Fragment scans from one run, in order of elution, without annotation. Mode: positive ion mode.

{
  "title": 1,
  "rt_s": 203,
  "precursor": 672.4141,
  "mz": [672.407, 663.893, 666.873, 133.086, 664.402, 393.209, 666.370, 349.176, 437.232, 481.259, 261.131, 177.112, 525.289, 664.896, 667.371, 243.124, 283.173, 375.202, 239.151, 477.303, 670.396, 547.262, 463.242, 482.263, 549.286, 633.354, 655.869, 221.138],
  "intensity": [100, 37, 28, 23, 19, 17, 16, 15, 15, 14, 13, 11, 10, 10, 10, 10, 9, 9, 7, 7, 7, 6, 6, 6, 6, 6, 6, 6]
}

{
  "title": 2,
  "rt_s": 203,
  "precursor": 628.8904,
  "mz": [619.869, 628.883, 622.347, 620.373, 133.084, 622.847, 437.233, 481.259, 609.315, 525.292, 620.872, 393.209, 177.110, 621.373, 261.129, 349.184, 239.145, 195.123, 199.096, 611.353, 614.335, 134.090, 623.354, 394.208, 608.816, 305.157, 623.853, 287.152],
  "intensity": [100, 81, 58, 50, 44, 36, 27, 20, 19, 19, 18, 16, 15, 13, 12, 12, 11, 11, 10, 10, 10, 9, 9, 9, 9, 9, 8, 7]
}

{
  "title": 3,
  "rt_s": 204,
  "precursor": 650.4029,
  "mz": [650.395, 641.882, 133.084, 642.380, 644.360, 642.886, 349.181, 644.857, 645.357, 177.109, 261.125, 481.264, 437.236, 283.171, 175.091, 375.198, 393.209, 525.292, 239.149, 111.044, 337.099, 438.243, 633.869, 327.199, 217.108, 155.069, 634.374, 243.121],
  "intensity": [100, 40, 35, 31, 17, 15, 12, 11, 11, 10, 10, 10, 8, 7, 6, 6, 6, 6, 5, 5, 5, 5, 5, 5, 4, 4, 4, 4]
}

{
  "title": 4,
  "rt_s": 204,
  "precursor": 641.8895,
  "mz": [641.881, 633.363, 633.868, 634.368, 437.234, 133.086, 305.157, 393.204, 243.120, 287.148, 375.197, 134.086, 199.094, 261.129, 349.183, 525.790, 640.308, 479.243, 155.068, 639.617, 331.175, 377.199, 481.261, 350.187, 639.356, 332.188, 639.826, 177.109],
  "intensity": [100, 19, 12, 9, 8, 8, 8, 7, 4, 3, 3, 3, 3, 3, 3, 3, 3, 3, 2, 2, 2, 2, 2, 2, 2, 2, 2, 2]
}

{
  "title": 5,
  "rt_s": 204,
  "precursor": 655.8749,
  "mz": [652.871, 653.372, 653.872, 644.358, 652.343, 644.866, 654.373, 133.085, 645.359, 393.211, 437.231, 481.260, 525.288, 645.862, 305.155, 217.104, 261.132, 349.179, 177.110, 482.269, 569.313, 438.233, 635.315, 111.043, 283.169, 199.090, 287.146, 306.160],
  "intensity": [100, 87, 37, 29, 29, 23, 22, 15, 11, 10, 10, 9, 9, 9, 9, 8, 7, 7, 7, 5, 4, 4, 4, 4, 3, 3, 3, 3]
}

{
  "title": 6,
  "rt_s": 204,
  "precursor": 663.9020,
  "mz": [663.897, 655.378, 660.335, 661.347, 661.871, 660.862, 661.856, 655.884, 277.103, 243.121, 565.269, 662.352, 133.085, 349.194, 177.109, 652.838, 656.379, 544.824, 430.245, 652.336, 653.362, 175.098, 371.214, 334.130, 339.174, 379.167, 163.038, 417.125],
  "intensity": [100, 28, 28, 24, 22, 22, 22, 20, 17, 15, 14, 13, 13, 13, 12, 12, 12, 12, 11, 10, 10, 10, 10, 9, 9, 9, 9, 9]
}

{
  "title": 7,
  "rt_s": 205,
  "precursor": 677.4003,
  "mz": [674.884, 675.383, 675.886, 674.355, 666.373, 133.085, 666.876, 393.208, 667.375, 177.110, 371.227, 437.236, 667.878, 481.253, 305.157, 261.130, 327.198, 536.306, 365.137, 349.183, 655.385, 521.258, 331.174, 111.041, 656.870, 195.123, 337.107, 419.234],
  "intensity": [100, 80, 50, 31, 26, 22, 20, 11, 10, 10, 8, 7, 7, 7, 7, 6, 6, 6, 6, 5, 5, 5, 5, 5, 5, 5, 5, 5]
}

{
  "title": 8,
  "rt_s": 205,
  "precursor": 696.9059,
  "mz": [696.897, 694.420, 694.922, 685.908, 305.154, 688.384, 481.259, 133.085, 686.415, 393.210, 686.907, 525.288, 677.405, 688.894, 349.180, 437.230, 689.392, 261.131, 113.056, 283.178, 655.350, 655.842, 674.870, 482.268, 569.315, 195.128, 375.197, 155.069],
  "intensity": [100, 49, 33, 16, 12, 12, 11, 11, 9, 7, 7, 7, 6, 6, 5, 5, 5, 5, 5, 5, 4, 4, 4, 4, 4, 4, 4, 4]
}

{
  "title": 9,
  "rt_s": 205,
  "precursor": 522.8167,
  "mz": [522.810, 514.298, 177.117, 133.087, 514.796, 515.299, 521.271, 513.139, 102.067, 337.098, 408.208, 296.159, 318.675, 425.773, 494.915, 129.102, 181.052, 293.105, 294.172, 451.187, 468.229, 508.246, 516.579, 518.277, 94.042, 263.133, 283.163, 320.188],
  "intensity": [100, 22, 14, 13, 12, 12, 12, 10, 9, 9, 9, 9, 9, 9, 9, 9, 9, 9, 9, 9, 9, 9, 9, 9, 8, 8, 8, 8]
}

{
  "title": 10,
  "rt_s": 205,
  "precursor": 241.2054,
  "mz": [241.202, 225.168, 123.116, 150.095, 181.119, 239.125, 147.017, 185.114, 201.073, 95.084, 183.142, 212.053, 221.195, 106.036, 140.146, 186.075, 193.119, 223.100, 207.049, 233.101, 239.070, 224.129, 220.087, 239.238],
  "intensity": [100, 8, 8, 7, 6, 6, 5, 5, 5, 5, 5, 5, 5, 5, 5, 5, 4, 4, 4, 4, 4, 4, 3, 3]
}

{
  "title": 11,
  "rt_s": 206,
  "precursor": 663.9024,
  "mz": [663.894, 655.378, 133.084, 655.884, 437.233, 287.143, 261.130, 656.381, 349.182, 137.060, 661.354, 375.198, 117.089, 135.070, 177.109, 319.154, 662.344, 305.157, 95.047, 199.095, 644.360, 89.058, 131.068, 134.090, 181.087, 613.837, 179.119, 217.105],
  "intensity": [100, 11, 11, 5, 4, 4, 4, 4, 3, 3, 3, 3, 3, 3, 3, 2, 2, 2, 2, 2, 2, 2, 2, 2, 2, 2, 2, 2]
}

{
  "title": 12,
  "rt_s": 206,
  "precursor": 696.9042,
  "mz": [696.897, 694.421, 694.921, 437.236, 133.085, 688.377, 685.914, 481.262, 327.195, 525.287, 305.156, 688.893, 217.100, 689.390, 349.180, 177.109, 287.150, 393.213, 686.404, 694.345, 283.175, 463.254, 655.344, 674.358, 309.187, 569.313, 195.110, 239.150],
  "intensity": [100, 55, 31, 17, 17, 16, 12, 10, 10, 10, 9, 8, 8, 8, 8, 7, 7, 7, 7, 7, 7, 6, 6, 6, 5, 5, 5, 5]
}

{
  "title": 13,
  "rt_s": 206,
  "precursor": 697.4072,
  "mz": [697.401, 694.419, 694.927, 695.420, 133.084, 686.407, 686.910, 688.387, 685.912, 287.149, 283.175, 177.112, 393.210, 481.262, 437.239, 688.885, 239.141, 163.076, 525.284, 693.913, 89.057, 655.354, 569.306, 349.177, 463.255, 284.184, 689.866, 695.870],
  "intensity": [100, 43, 42, 29, 18, 15, 14, 12, 10, 10, 9, 9, 9, 9, 8, 8, 8, 7, 7, 6, 6, 6, 6, 6, 6, 5, 5, 5]
}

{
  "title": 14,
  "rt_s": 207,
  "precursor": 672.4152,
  "mz": [672.410, 133.085, 666.374, 437.234, 666.874, 663.893, 664.396, 481.262, 349.184, 305.152, 525.284, 177.109, 569.312, 664.895, 393.206, 217.105, 482.266, 261.132, 667.368, 331.175, 283.173, 655.382, 111.042, 551.303, 199.099, 243.122, 526.301, 653.344],
  "intensity": [100, 27, 26, 14, 14, 13, 13, 13, 10, 10, 9, 9, 8, 8, 8, 7, 6, 5, 5, 5, 5, 5, 4, 4, 4, 4, 4, 4]
}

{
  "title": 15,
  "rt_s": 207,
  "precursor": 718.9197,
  "mz": [718.913, 716.933, 716.435, 133.085, 707.925, 708.425, 710.400, 349.179, 177.111, 393.209, 481.258, 525.287, 437.235, 305.157, 482.268, 419.219, 710.897, 711.397, 155.067, 129.100, 433.199, 438.232, 698.378, 219.118, 221.134, 521.260, 261.127, 677.359],
  "intensity": [100, 57, 53, 27, 13, 10, 8, 7, 6, 6, 6, 6, 6, 5, 5, 5, 5, 4, 4, 4, 4, 3, 3, 3, 3, 3, 3, 3]
}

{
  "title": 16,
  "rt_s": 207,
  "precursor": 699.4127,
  "mz": [696.898, 697.401, 697.901, 696.369, 688.388, 133.084, 688.888, 177.110, 437.233, 481.263, 155.072, 305.157, 261.127, 349.183, 287.152, 689.386, 525.286, 695.919, 393.207, 695.429, 283.167, 239.147, 113.060, 347.167, 591.288, 117.089, 503.243, 675.393],
  "intensity": [100, 77, 45, 26, 16, 12, 10, 7, 7, 7, 6, 6, 6, 5, 5, 4, 4, 4, 4, 4, 3, 3, 3, 3, 3, 3, 3, 3]
}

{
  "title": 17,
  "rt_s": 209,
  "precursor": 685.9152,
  "mz": [685.909, 133.085, 677.397, 305.157, 678.388, 437.231, 393.216, 525.286, 177.109, 283.171, 137.056, 175.096, 269.140, 111.045, 260.102, 683.359, 131.071, 677.899, 678.893, 327.205, 331.176, 683.229, 684.383, 287.147, 481.260, 682.152, 682.851, 371.227],
  "intensity": [100, 16, 10, 10, 10, 7, 7, 6, 6, 6, 6, 6, 6, 6, 5, 5, 5, 5, 5, 5, 5, 5, 5, 5, 5, 5, 5, 4]
}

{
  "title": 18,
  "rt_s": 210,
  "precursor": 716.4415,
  "mz": [716.434, 707.922, 133.085, 710.399, 708.425, 481.261, 177.111, 708.932, 349.180, 437.234, 393.205, 305.154, 710.901, 711.399, 525.287, 569.310, 243.122, 331.170, 261.132, 613.333, 181.047, 131.067, 283.172, 111.043, 287.145, 137.056, 570.323, 195.122],
  "intensity": [100, 19, 17, 14, 9, 9, 8, 8, 8, 8, 7, 7, 6, 6, 5, 4, 3, 3, 3, 3, 3, 3, 2, 2, 2, 2, 2, 2]
}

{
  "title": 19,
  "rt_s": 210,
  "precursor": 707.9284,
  "mz": [707.921, 133.085, 699.905, 365.135, 699.410, 305.154, 287.147, 393.208, 526.298, 225.109, 525.284, 175.096, 331.172, 437.233, 177.110, 375.199, 111.044, 560.848, 113.062, 141.074, 239.149, 363.221, 481.265, 569.309, 705.344, 131.070, 222.145, 420.226],
  "intensity": [100, 19, 7, 7, 6, 5, 5, 5, 5, 4, 4, 4, 4, 4, 4, 4, 3, 3, 3, 3, 3, 3, 3, 3, 3, 3, 3, 3]
}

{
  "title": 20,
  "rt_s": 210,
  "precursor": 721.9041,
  "mz": [721.895, 718.911, 719.415, 719.915, 710.399, 133.085, 718.381, 481.260, 393.207, 710.903, 437.235, 525.287, 482.268, 569.316, 305.157, 349.185, 711.398, 526.292, 173.076, 394.213, 613.338, 261.128, 717.932, 609.307, 696.883, 177.111, 565.286, 217.102],
  "intensity": [100, 96, 88, 34, 14, 12, 10, 9, 9, 7, 6, 6, 6, 5, 5, 5, 4, 4, 4, 4, 3, 3, 3, 3, 3, 2, 2, 2]
}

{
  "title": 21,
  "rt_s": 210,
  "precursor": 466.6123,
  "mz": [133.086, 177.109, 239.147, 327.195, 283.174, 415.249, 331.170, 221.137, 371.224, 459.272, 265.156, 195.120, 452.274, 250.140, 313.858, 137.060, 393.199, 223.123, 357.871, 199.097, 199.126, 284.183, 329.180, 350.170, 426.238, 387.219, 463.241, 349.185],
  "intensity": [100, 81, 57, 56, 51, 49, 40, 37, 37, 34, 29, 25, 24, 23, 21, 21, 20, 20, 20, 20, 20, 20, 19, 19, 19, 19, 19, 18]
}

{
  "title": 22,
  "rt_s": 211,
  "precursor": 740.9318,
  "mz": [740.925, 738.448, 738.950, 133.085, 729.935, 732.918, 732.411, 730.437, 481.257, 393.206, 437.232, 525.289, 730.944, 349.184, 261.129, 733.428, 175.093, 199.097, 305.156, 731.439, 371.219, 739.228, 569.314, 265.164, 287.143, 327.199, 459.224, 111.043],
  "intensity": [100, 63, 46, 21, 8, 8, 7, 7, 7, 6, 5, 4, 4, 4, 3, 3, 3, 3, 3, 3, 3, 3, 3, 3, 2, 2, 2, 2]
}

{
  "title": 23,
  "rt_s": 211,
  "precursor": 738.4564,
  "mz": [738.448, 133.085, 730.434, 729.932, 177.110, 481.258, 525.289, 393.210, 732.415, 349.183, 569.314, 733.417, 305.157, 239.149, 732.918, 261.131, 437.233, 131.069, 730.931, 221.140, 419.227, 526.302, 243.122, 681.356, 175.095, 188.104, 240.147, 331.168],
  "intensity": [100, 22, 15, 15, 15, 14, 10, 10, 9, 9, 9, 6, 6, 5, 5, 5, 5, 4, 4, 4, 4, 4, 4, 4, 4, 4, 4, 3]
}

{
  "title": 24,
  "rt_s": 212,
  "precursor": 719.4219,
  "mz": [719.415, 716.434, 716.935, 133.085, 717.438, 177.110, 393.206, 707.925, 710.901, 525.289, 261.128, 437.236, 708.426, 481.259, 155.070, 710.394, 137.056, 239.151, 569.319, 349.175, 175.096, 375.195, 708.923, 131.070, 221.138, 305.154, 624.862, 343.095],
  "intensity": [100, 59, 56, 48, 34, 20, 14, 14, 13, 11, 11, 11, 11, 10, 9, 8, 8, 8, 7, 7, 7, 7, 7, 7, 6, 6, 6, 6]
}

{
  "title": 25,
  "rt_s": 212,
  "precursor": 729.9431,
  "mz": [729.934, 133.085, 177.109, 721.418, 525.283, 393.206, 221.136, 375.205, 722.423, 199.093, 175.092, 287.152, 134.089, 239.153, 255.157, 481.263, 507.253, 721.938, 726.913, 349.181, 699.385, 283.175, 309.187, 727.881, 589.341, 712.393, 337.102, 727.356],
  "intensity": [100, 14, 11, 8, 6, 6, 6, 5, 4, 4, 4, 4, 3, 3, 3, 3, 3, 3, 3, 3, 3, 3, 3, 3, 3, 3, 3, 3]
}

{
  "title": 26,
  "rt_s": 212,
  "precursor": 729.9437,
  "mz": [729.934, 133.086, 393.213, 721.420, 481.259, 177.112, 111.043, 173.089, 283.165, 503.250, 721.928, 437.235, 155.066, 309.187, 720.939, 569.309, 217.100, 525.287, 349.180, 614.340, 305.163, 120.056, 420.261, 459.286, 726.548, 722.929, 197.115, 371.230],
  "intensity": [100, 12, 5, 5, 5, 4, 4, 4, 3, 3, 3, 3, 3, 3, 3, 3, 3, 3, 2, 2, 2, 2, 2, 2, 2, 2, 2, 2]
}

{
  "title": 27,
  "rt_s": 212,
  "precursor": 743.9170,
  "mz": [740.923, 741.427, 741.927, 525.293, 732.410, 133.085, 481.260, 437.233, 740.398, 261.128, 393.210, 305.156, 739.945, 177.111, 732.915, 733.418, 569.318, 570.314, 740.239, 613.342, 349.177, 95.048, 375.206, 614.360, 113.060, 327.207, 699.913, 505.259],
  "intensity": [100, 83, 39, 12, 11, 10, 10, 8, 7, 7, 7, 6, 6, 6, 4, 4, 3, 3, 3, 3, 3, 3, 2, 2, 2, 2, 2, 2]
}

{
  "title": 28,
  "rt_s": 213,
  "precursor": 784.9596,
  "mz": [784.949, 782.471, 782.974, 133.085, 393.210, 774.464, 773.959, 481.258, 221.140, 177.111, 743.906, 155.069, 525.291, 744.906, 526.287, 751.877, 776.939, 743.424, 437.235, 776.442, 774.972, 741.406, 777.441, 287.145, 244.125, 353.220, 178.113, 524.655],
  "intensity": [100, 75, 47, 19, 13, 13, 11, 8, 8, 8, 7, 7, 7, 6, 6, 6, 6, 6, 6, 5, 5, 5, 5, 5, 5, 5, 5, 5]
}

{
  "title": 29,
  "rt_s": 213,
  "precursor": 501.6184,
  "mz": [495.940, 494.284, 496.275, 488.945, 501.611, 133.086, 481.263, 494.951, 437.233, 261.127, 493.931, 499.953, 489.277, 177.111, 492.968, 496.945, 239.148, 393.207, 486.959, 499.239, 243.121, 349.177, 217.100, 144.077, 305.156, 493.302, 498.650, 416.263],
  "intensity": [100, 90, 69, 53, 46, 43, 36, 32, 30, 30, 28, 26, 26, 23, 23, 21, 21, 20, 17, 16, 16, 15, 14, 14, 14, 12, 12, 12]
}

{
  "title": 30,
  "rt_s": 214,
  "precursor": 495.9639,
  "mz": [495.957, 133.084, 177.110, 221.137, 415.252, 371.225, 459.277, 327.199, 239.147, 494.288, 287.146, 481.263, 266.167, 331.174, 395.228, 493.939, 195.123, 393.211, 401.908, 131.070, 419.230, 488.949, 91.045, 113.059, 309.192, 466.934, 139.074, 487.287],
  "intensity": [100, 78, 54, 49, 35, 27, 23, 22, 21, 17, 15, 14, 13, 13, 13, 12, 12, 12, 12, 11, 11, 11, 11, 11, 11, 10, 10, 10]
}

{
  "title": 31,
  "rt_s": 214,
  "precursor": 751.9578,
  "mz": [751.950, 133.085, 743.929, 437.234, 613.342, 743.437, 177.112, 419.223, 525.285, 375.199, 221.141, 569.311, 283.171, 317.196, 481.264, 750.404, 655.890, 111.043, 305.153, 657.361, 744.438, 137.057, 195.123, 393.208, 741.024, 175.099, 463.248, 199.095],
  "intensity": [100, 14, 6, 6, 6, 5, 4, 4, 4, 4, 4, 4, 4, 4, 4, 3, 3, 3, 3, 3, 3, 3, 3, 3, 3, 3, 3, 3]
}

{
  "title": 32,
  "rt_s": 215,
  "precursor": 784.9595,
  "mz": [784.952, 782.475, 782.977, 133.085, 773.961, 177.111, 393.210, 349.179, 525.283, 569.310, 437.233, 776.947, 783.244, 305.159, 776.437, 774.458, 261.129, 775.513, 481.259, 777.930, 178.112, 774.979, 507.272, 217.104, 697.359, 331.172, 131.068, 327.195],
  "intensity": [100, 75, 51, 19, 11, 11, 9, 8, 8, 7, 7, 6, 6, 6, 5, 5, 5, 4, 4, 4, 4, 4, 4, 4, 3, 3, 3, 3]
}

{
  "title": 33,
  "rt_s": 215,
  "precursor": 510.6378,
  "mz": [133.084, 177.111, 283.173, 508.957, 415.250, 221.138, 371.228, 507.307, 239.148, 265.164, 113.058, 402.238, 327.195, 503.293, 195.120, 459.278, 111.043, 151.094, 131.067, 91.047, 99.042, 331.177, 343.864, 495.969, 492.785, 254.140, 387.227, 305.154],
  "intensity": [100, 85, 65, 54, 46, 45, 45, 39, 37, 35, 33, 32, 31, 31, 28, 27, 27, 24, 23, 22, 22, 20, 20, 20, 19, 19, 19, 17]
}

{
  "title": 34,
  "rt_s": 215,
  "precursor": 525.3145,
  "mz": [523.634, 517.962, 133.085, 523.277, 518.293, 516.307, 522.649, 177.111, 481.258, 283.175, 522.318, 393.208, 521.989, 195.123, 437.234, 516.973, 349.181, 371.225, 305.161, 327.201, 459.282, 221.135, 287.147, 518.972, 360.198, 518.625, 375.200, 495.957],
  "intensity": [100, 95, 87, 59, 52, 49, 46, 38, 36, 35, 35, 32, 31, 29, 28, 24, 24, 24, 22, 21, 20, 20, 19, 19, 16, 16, 15, 15]
}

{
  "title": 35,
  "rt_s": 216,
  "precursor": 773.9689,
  "mz": [773.962, 133.085, 177.111, 437.235, 765.458, 239.138, 569.319, 481.257, 201.110, 771.941, 283.173, 525.278, 134.086, 305.162, 613.332, 415.257, 591.291, 316.694, 527.355, 575.635, 692.755, 393.212, 503.317, 556.947, 166.091, 183.101, 265.169, 349.218],
  "intensity": [100, 27, 13, 10, 10, 10, 9, 8, 8, 8, 8, 7, 7, 7, 7, 6, 6, 6, 6, 6, 6, 6, 6, 6, 5, 5, 5, 5]
}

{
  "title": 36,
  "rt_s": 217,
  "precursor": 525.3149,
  "mz": [525.310, 133.085, 239.148, 177.110, 221.138, 523.631, 371.225, 516.313, 415.253, 327.199, 521.985, 522.659, 523.284, 522.324, 283.169, 459.277, 199.095, 265.163, 195.121, 276.157, 518.294, 417.245, 254.142, 287.147, 496.291, 178.115, 517.955, 261.135],
  "intensity": [100, 34, 18, 18, 18, 17, 14, 14, 14, 14, 11, 10, 9, 7, 7, 7, 7, 7, 7, 6, 6, 6, 5, 5, 5, 5, 5, 5]
}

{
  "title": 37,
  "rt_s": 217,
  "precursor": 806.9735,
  "mz": [806.963, 804.492, 804.989, 133.086, 177.113, 569.315, 481.263, 331.175, 525.281, 795.974, 798.455, 155.068, 796.484, 111.042, 437.232, 305.155, 613.343, 570.323, 261.134, 419.234, 131.068, 657.365, 239.149, 349.178, 460.279, 799.453, 221.137, 567.290],
  "intensity": [100, 64, 38, 24, 11, 8, 8, 5, 5, 5, 5, 5, 5, 4, 4, 4, 4, 4, 4, 4, 3, 3, 3, 3, 3, 3, 3, 3]
}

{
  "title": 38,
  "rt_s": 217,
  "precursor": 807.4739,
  "mz": [807.469, 804.488, 804.990, 805.490, 133.085, 525.291, 798.450, 437.237, 221.137, 481.265, 177.111, 393.209, 569.314, 798.960, 795.979, 613.339, 804.915, 349.184, 111.044, 799.457, 144.077, 657.357, 107.049, 113.059, 283.169, 507.278, 454.255, 796.481],
  "intensity": [100, 72, 70, 48, 23, 13, 12, 11, 10, 10, 10, 9, 7, 7, 7, 7, 6, 6, 5, 5, 5, 5, 5, 5, 5, 5, 5, 5]
}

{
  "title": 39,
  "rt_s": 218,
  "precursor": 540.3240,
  "mz": [540.319, 133.085, 177.112, 538.309, 239.145, 538.644, 536.657, 327.198, 536.990, 532.636, 532.969, 221.137, 283.176, 371.227, 530.987, 415.251, 510.969, 393.213, 525.304, 537.956, 195.120, 131.070, 111.044, 525.636, 531.651, 531.319, 343.204, 459.279],
  "intensity": [100, 56, 48, 45, 27, 26, 24, 22, 19, 19, 17, 16, 16, 16, 16, 15, 14, 14, 14, 13, 12, 12, 11, 11, 11, 10, 10, 9]
}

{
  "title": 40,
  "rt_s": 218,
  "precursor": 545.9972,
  "mz": [538.313, 545.990, 539.971, 481.261, 437.237, 543.987, 544.323, 532.641, 538.645, 540.643, 393.208, 133.083, 540.310, 543.625, 525.285, 305.162, 177.112, 349.188, 482.265, 538.971, 459.283, 532.972, 371.234, 283.173, 327.200, 533.304, 265.166, 408.196],
  "intensity": [100, 98, 78, 55, 53, 53, 48, 44, 44, 41, 36, 35, 35, 35, 33, 28, 27, 27, 25, 22, 21, 21, 20, 20, 19, 19, 18, 17]
}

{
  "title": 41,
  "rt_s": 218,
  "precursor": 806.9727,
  "mz": [806.962, 804.987, 804.492, 133.085, 155.068, 177.111, 569.318, 798.452, 239.134, 799.457, 796.473, 798.964, 803.657, 199.092, 614.359, 805.323, 332.174, 406.771, 481.266, 99.045, 343.225, 437.237, 803.280, 131.071, 169.082, 393.203, 435.251, 521.323],
  "intensity": [100, 71, 50, 42, 22, 18, 18, 16, 16, 14, 14, 14, 13, 12, 12, 12, 12, 11, 11, 11, 11, 11, 11, 10, 10, 10, 10, 10]
}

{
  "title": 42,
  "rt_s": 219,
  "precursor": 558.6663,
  "mz": [552.986, 558.663, 553.319, 554.643, 554.979, 133.083, 553.651, 547.647, 305.160, 555.994, 552.005, 437.239, 551.334, 555.308, 481.265, 547.983, 525.284, 545.660, 553.990, 555.654, 137.057, 547.333, 557.009, 552.630, 551.669, 349.183, 371.221, 547.300],
  "intensity": [100, 65, 60, 45, 45, 31, 27, 22, 20, 20, 19, 19, 19, 17, 17, 17, 16, 15, 15, 15, 14, 14, 14, 14, 14, 13, 13, 11]
}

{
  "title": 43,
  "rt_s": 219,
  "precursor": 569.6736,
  "mz": [567.996, 566.344, 133.085, 567.662, 481.258, 566.677, 566.009, 349.187, 177.111, 562.323, 560.335, 560.673, 567.011, 567.308, 562.660, 561.983, 561.672, 525.286, 134.091, 547.334, 415.250, 393.205, 459.277, 554.991, 111.042, 239.145, 437.240, 551.326],
  "intensity": [100, 83, 82, 79, 54, 51, 45, 41, 38, 38, 37, 31, 27, 25, 22, 21, 20, 19, 18, 18, 18, 18, 16, 16, 15, 15, 15, 15]
}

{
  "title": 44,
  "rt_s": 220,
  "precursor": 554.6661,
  "mz": [554.659, 133.085, 552.989, 459.278, 547.317, 221.137, 177.112, 545.658, 546.318, 283.171, 503.304, 545.997, 327.199, 547.981, 371.226, 551.667, 551.330, 111.043, 393.209, 131.070, 552.000, 417.244, 91.046, 175.095, 401.895, 504.966, 463.242, 475.279],
  "intensity": [100, 40, 21, 20, 17, 17, 16, 16, 16, 12, 12, 11, 11, 10, 9, 9, 9, 8, 8, 8, 8, 7, 7, 7, 7, 7, 7, 7]
}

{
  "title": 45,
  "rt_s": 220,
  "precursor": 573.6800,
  "mz": [133.084, 567.993, 437.235, 567.660, 573.673, 569.313, 569.651, 566.343, 568.328, 568.664, 571.687, 525.286, 177.110, 566.016, 569.988, 481.263, 349.180, 572.015, 560.666, 566.682, 327.197, 562.658, 560.333, 570.322, 561.990, 422.261, 567.308, 261.130],
  "intensity": [100, 78, 70, 68, 65, 61, 54, 50, 46, 44, 39, 39, 37, 36, 35, 32, 30, 29, 28, 26, 25, 25, 24, 23, 20, 19, 19, 17]
}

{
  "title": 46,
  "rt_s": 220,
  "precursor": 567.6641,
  "mz": [566.008, 567.658, 133.086, 177.109, 561.981, 562.663, 547.329, 525.281, 276.161, 239.149, 349.187, 438.235, 243.121, 560.331, 560.666, 283.167, 554.664, 554.999, 561.313, 91.045, 420.222, 565.297, 137.057, 111.037, 548.342, 375.204, 371.184, 416.240],
  "intensity": [100, 80, 69, 55, 49, 46, 45, 41, 39, 38, 36, 34, 31, 31, 31, 30, 29, 29, 29, 27, 27, 27, 26, 25, 25, 24, 24, 24]
}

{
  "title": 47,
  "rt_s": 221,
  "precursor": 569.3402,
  "mz": [569.332, 567.660, 133.083, 566.347, 566.011, 177.111, 327.199, 221.136, 567.008, 371.230, 561.987, 459.276, 261.131, 265.164, 525.288, 562.314, 481.258, 239.145, 309.187, 460.272, 554.655, 554.991, 195.121, 540.660, 475.276, 566.680, 560.663, 567.306],
  "intensity": [100, 40, 35, 19, 18, 17, 16, 13, 12, 12, 11, 10, 10, 9, 9, 8, 8, 8, 8, 8, 7, 7, 7, 7, 6, 6, 6, 6]
}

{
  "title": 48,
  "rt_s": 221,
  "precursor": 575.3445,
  "mz": [575.336, 573.332, 569.325, 573.670, 567.666, 133.086, 569.667, 393.205, 177.113, 568.002, 525.288, 195.122, 568.672, 481.264, 568.326, 482.947, 570.331, 572.348, 561.997, 567.275, 570.646, 243.111, 350.199, 415.247, 459.288, 349.189, 571.677, 305.155],
  "intensity": [100, 59, 54, 54, 46, 40, 39, 34, 33, 32, 30, 27, 25, 24, 24, 23, 23, 23, 22, 21, 21, 21, 21, 20, 20, 19, 18, 18]
}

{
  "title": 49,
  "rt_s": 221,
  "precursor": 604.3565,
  "mz": [602.694, 597.683, 597.018, 597.345, 598.662, 133.085, 599.000, 596.026, 595.367, 177.113, 599.336, 602.329, 595.701, 596.673, 602.645, 601.367, 468.173, 525.290, 569.311, 481.262, 137.057, 349.187, 482.266, 601.025, 393.210, 234.201, 313.859, 459.279],
  "intensity": [100, 98, 88, 70, 69, 64, 52, 50, 49, 45, 42, 39, 38, 36, 36, 35, 33, 32, 32, 31, 31, 27, 26, 26, 26, 25, 25, 25]
}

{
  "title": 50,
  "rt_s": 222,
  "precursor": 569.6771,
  "mz": [569.670, 133.083, 547.329, 459.279, 554.653, 177.109, 371.224, 540.321, 353.213, 567.996, 567.318, 567.662, 134.086, 307.174, 221.135, 566.672, 525.274, 539.976, 161.112, 239.144, 328.203, 568.080, 331.172, 566.005, 548.336, 199.090, 437.219, 481.265],
  "intensity": [100, 51, 27, 25, 22, 19, 19, 19, 19, 18, 18, 16, 15, 15, 15, 15, 14, 14, 13, 13, 13, 13, 12, 12, 12, 12, 12, 12]
}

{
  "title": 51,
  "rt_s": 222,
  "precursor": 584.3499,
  "mz": [584.344, 580.688, 582.332, 133.085, 581.021, 177.109, 582.671, 581.355, 547.328, 401.906, 437.238, 581.976, 519.291, 175.095, 576.996, 578.333, 581.702, 582.030, 575.004, 393.211, 459.286, 555.332, 534.635, 532.637, 153.081, 358.207, 375.192, 548.995],
  "intensity": [100, 68, 62, 50, 39, 31, 29, 22, 21, 19, 19, 19, 19, 18, 18, 17, 17, 17, 16, 16, 15, 15, 14, 14, 13, 13, 13, 13]
}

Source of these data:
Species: Homo sapiens
Mass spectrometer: maXis
Sample: material: skin swab
Title: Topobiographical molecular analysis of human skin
